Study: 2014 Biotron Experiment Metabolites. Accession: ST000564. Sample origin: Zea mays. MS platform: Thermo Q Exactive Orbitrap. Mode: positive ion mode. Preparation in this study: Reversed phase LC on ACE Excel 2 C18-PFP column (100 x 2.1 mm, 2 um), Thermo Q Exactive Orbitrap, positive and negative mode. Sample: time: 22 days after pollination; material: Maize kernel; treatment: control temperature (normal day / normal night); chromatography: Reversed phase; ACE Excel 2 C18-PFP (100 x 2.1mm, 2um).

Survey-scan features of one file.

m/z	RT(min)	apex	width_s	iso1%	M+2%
100.0764	0.07	5.7e5	9	-	-
122.0469	0.07	4.9e5	2	-	-
88.0764	0.07	9.7e5	38	-	-
213.9830	0.08	2.2e5	2	-	-
130.0354	0.08	1.6e5	2	-	-
153.9937	0.09	1.4e6	1	-	-
140.9962	0.09	1.3e6	2	-	-
148.4749	0.09	1.2e6	2	-	-
90.0061	0.09	1.2e6	2	-	-
97.9691	0.09	1.2e6	2	-	-
155.9743	0.09	1.2e6	2	-	-
137.9878	0.09	9.3e5	2	-	-
188.9790	0.09	8.7e5	2	-	-
201.9913	0.09	8.4e5	2	-	-
199.0013	0.09	8.1e5	2	-	-
142.9915	0.09	7.8e5	2	-	-
304.9161	0.09	7.6e5	2	-	-
143.9593	0.09	6.8e5	2	-	-
105.5204	0.09	6.6e5	2	-	-
185.9836	0.09	6.2e5	2	-	-
120.0257	0.09	5.8e5	2	-	-
242.0223	0.09	5.5e5	2	-	-
158.9864	0.09	5.3e5	1	-	-
209.9466	0.09	5.0e5	2	-	-
108.0159	0.09	5.0e5	2	-	-
145.9546	0.09	5.0e5	1	-	-
119.5180	0.09	5.0e5	2	-	-
91.0092	0.09	4.3e5	2	-	-
100.0118	0.09	4.3e5	2	-	-
119.5277	0.09	3.1e5	1	-	-
128.9511	0.09	2.6e5	2	-	-
113.5186	0.09	2.2e5	2	-	-
92.5040	0.09	1.6e5	2	-	-
190.9789	0.09	1.1e5	2	-	-
131.9747	0.09	1.3e6	2	-	-
145.0355	0.09	1.1e6	6	-	-
276.8970	0.09	9.0e5	1	-	-
112.9674	0.09	6.7e5	2	-	-
282.9106	0.09	5.7e5	1	-	-
304.8920	0.09	5.6e5	1	-	-
167.9988	0.09	4.9e5	2	-	-
158.9726	0.09	3.8e5	1	-	-
138.4955	0.09	3.7e5	2	-	-
108.5184	0.09	3.6e5	2	-	-
299.9132	0.09	3.3e5	2	-	-
193.5046	0.09	2.4e5	1	-	-
87.0049	0.09	2.3e5	2	-	-
226.9515	0.09	2.1e5	33	-	-
72.0453	0.09	1.9e5	11	-	-
103.0326	0.09	1.5e5	2	-	-
125.5300	0.09	1.4e5	2	-	-
127.0394	0.10	9.3e5	37	-	-
130.9668	0.10	4.4e5	6	-	-
94.0658	0.10	3.5e5	25	-	-
143.0399	0.10	3.4e5	6	-	-
124.0397	0.10	3.0e5	2	-	-
161.0029	0.10	1.5e5	4	-	-
126.0918	0.10	1.4e5	22	-	-
174.9535	0.10	1.4e5	1	-	-
163.9984	0.10	1.3e5	4	-	-
169.9980	0.10	1.1e5	2	-	-
196.9936	0.10	9.9e4	1	-	-
168.0659	0.10	9.7e4	5	-	-
95.0612	0.10	9.6e4	12	-	-
137.0713	0.10	9.3e4	28	-	-
211.9406	0.10	9.0e4	2	-	-
162.9985	0.10	1.3e6	5	-	-
126.0554	0.10	3.6e5	20	-	-
165.9832	0.10	3.6e5	2	-	-
172.9776	0.10	3.4e5	9	-	-
190.9934	0.10	2.9e5	5	-	-
218.9845	0.10	2.5e5	4	-	-
108.0450	0.10	2.3e5	18	-	-
104.0712	0.10	2.2e5	11	-	-
164.9943	0.10	2.1e5	4	-	-
108.0235	0.10	1.9e5	2	-	-
217.9988	0.10	1.8e5	5	-	-
156.9663	0.10	1.6e5	8	-	-
127.0506	0.10	1.6e5	24	-	-
186.0764	0.10	1.4e5	8	-	-
162.0024	0.10	1.1e5	5	-	-
81.5184	0.10	1.0e5	3	-	-
111.5372	0.10	9.9e4	2	-	-
124.0762	0.10	8.9e4	23	-	-
113.0602	0.11	7.4e5	30	-	-
86.0608	0.11	5.2e5	34	-	-
178.9909	0.11	3.2e5	6	-	-
97.0404	0.11	2.6e5	33	-	-
80.0504	0.11	1.9e5	9	-	-
128.1073	0.11	1.3e5	17	-	-
130.5096	0.11	1.1e5	3	-	-
84.0452	0.11	2.9e5	20	-	-
124.0398	0.11	2.6e5	35	-	-
110.0607	0.11	1.9e5	27	-	-
96.0451	0.11	1.5e5	9	-	-
124.0510	0.11	1.4e5	20	-	-
135.0556	0.11	1.3e5	38	-	-
193.9893	0.11	9.5e4	34	-	-
108.0814	0.11	8.7e4	16	-	-
125.0462	0.11	7.9e4	18	-	-
193.9741	0.13	2.4e5	6	-	-
97.0656	0.14	2.5e5	19	-	-
93.0222	0.14	1.8e5	7	-	-
96.0564	0.14	1.1e5	12	-	-
209.0037	0.14	8.2e4	10	-	-
185.0234	0.14	5.8e5	13	6	-
111.0446	0.14	4.7e5	35	-	-
91.0282	0.14	4.5e5	33	-	-
112.0398	0.14	3.2e5	27	-	-
85.0656	0.14	2.3e5	19	-	-
163.0459	0.15	2.6e5	13	-	-
119.0608	0.15	1.8e5	36	-	-
92.5230	0.15	1.5e5	12	-	-
165.0417	0.15	1.2e5	15	-	-
100.0512	0.15	1.2e5	22	-	-
120.0561	0.15	9.9e4	30	-	-
149.0305	0.15	8.6e4	11	-	-
161.0504	0.16	8.2e4	9	-	-
121.0653	0.16	1.2e5	12	-	-
103.0509	0.17	2.7e5	37	-	-
129.0914	0.17	9.1e5	21	7	-
99.0448	0.17	5.4e5	35	-	-
111.0811	0.17	3.3e5	23	-	-
99.0811	0.17	2.4e5	19	-	-
76.0402	0.17	2.1e5	37	-	-
97.9921	0.17	1.6e5	33	-	-
120.0449	0.17	1.3e5	9	-	-
181.0089	0.17	1.2e5	12	-	-
255.9444	0.17	1.1e5	10	-	-
81.0707	0.17	9.1e4	22	-	-
125.0351	0.17	7.9e4	8	-	-
177.9578	0.17	7.7e4	25	-	-
82.5379	0.18	2.0e5	10	-	-
220.9345	0.18	1.9e5	31	-	-
83.0500	0.18	1.1e5	25	-	-
87.0449	0.19	4.8e5	25	-	-
142.9483	0.19	8.5e4	31	-	-
85.0292	0.20	5.5e5	24	-	-
114.0555	0.20	5.0e5	36	-	-
90.0557	0.20	3.9e5	25	-	-
152.9474	0.20	3.3e5	31	-	-
116.0792	0.20	1.2e5	16	-	-
142.0501	0.20	1.0e5	36	-	-
153.0549	0.20	9.1e4	26	-	-
127.0758	0.21	4.4e5	32	-	-
125.0965	0.21	3.2e5	25	-	-
113.0967	0.21	2.2e5	23	-	-
94.0061	0.21	1.5e5	19	-	-
95.0863	0.21	7.9e4	30	-	-
118.0503	0.22	1.8e5	30	-	-
143.1069	0.22	5.2e5	25	-	-
132.0040	0.23	1.8e5	36	-	-
130.0082	0.23	1.5e5	33	-	-
109.1018	0.23	1.4e5	30	-	-
123.0809	0.23	7.9e4	34	-	-
141.0913	0.24	3.1e5	36	-	-
88.0401	0.24	1.9e5	35	-	-
139.0756	0.24	1.7e5	36	-	-
171.1382	0.24	9.0e4	36	-	-
120.0239	0.24	2.7e5	1	-	-
127.1122	0.24	2.1e5	27	-	-
97.0291	0.25	6.4e5	28	-	-
176.9720	0.25	5.8e5	36	-	-
108.5370	0.25	4.3e5	13	-	-
100.0334	0.25	2.8e5	31	-	-
158.0030	0.25	2.5e5	36	-	-
125.0601	0.25	2.3e5	36	-	-
204.9669	0.25	1.5e5	34	-	-
203.0340	0.25	9.2e4	23	-	-
101.5281	0.25	8.2e4	28	-	-
119.0820	0.25	7.0e5	21	-	-
157.1226	0.25	1.9e5	35	-	-
155.1068	0.25	1.3e5	33	-	-
96.0450	0.25	1.2e5	4	-	-
129.0549	0.27	3.7e5	34	-	-
131.0706	0.27	1.5e5	34	-	-
130.0501	0.27	1.4e5	36	-	-
112.0510	0.28	1.6e5	7	-	-
139.1121	0.28	1.3e5	36	-	-
153.0912	0.28	1.0e5	37	-	-
141.0548	0.30	1.5e5	37	-	-
145.0498	0.30	1.6e5	36	-	-
170.9579	0.30	1.5e5	29	-	-
125.0238	0.31	1.0e5	32	-	-
171.1017	0.31	7.8e4	37	-	-
102.0212	0.32	1.1e5	24	-	-
109.0290	0.32	9.8e4	36	-	-
119.0900	0.32	9.3e4	37	-	-
117.0551	0.33	3.1e5	36	-	-
104.0348	0.33	2.7e5	34	-	-
89.0353	0.33	1.7e5	36	-	-
195.9683	0.33	1.2e5	31	-	-
168.0247	0.33	1.1e5	31	-	-
177.9799	0.33	3.1e5	31	-	-
139.0394	0.33	1.1e5	34	-	-
138.0553	0.33	9.4e4	15	-	-
103.0396	0.34	2.0e5	31	-	-
148.0188	0.34	1.6e5	33	-	-
141.0718	0.35	1.0e5	32	-	-
140.0301	0.36	1.3e5	26	-	-
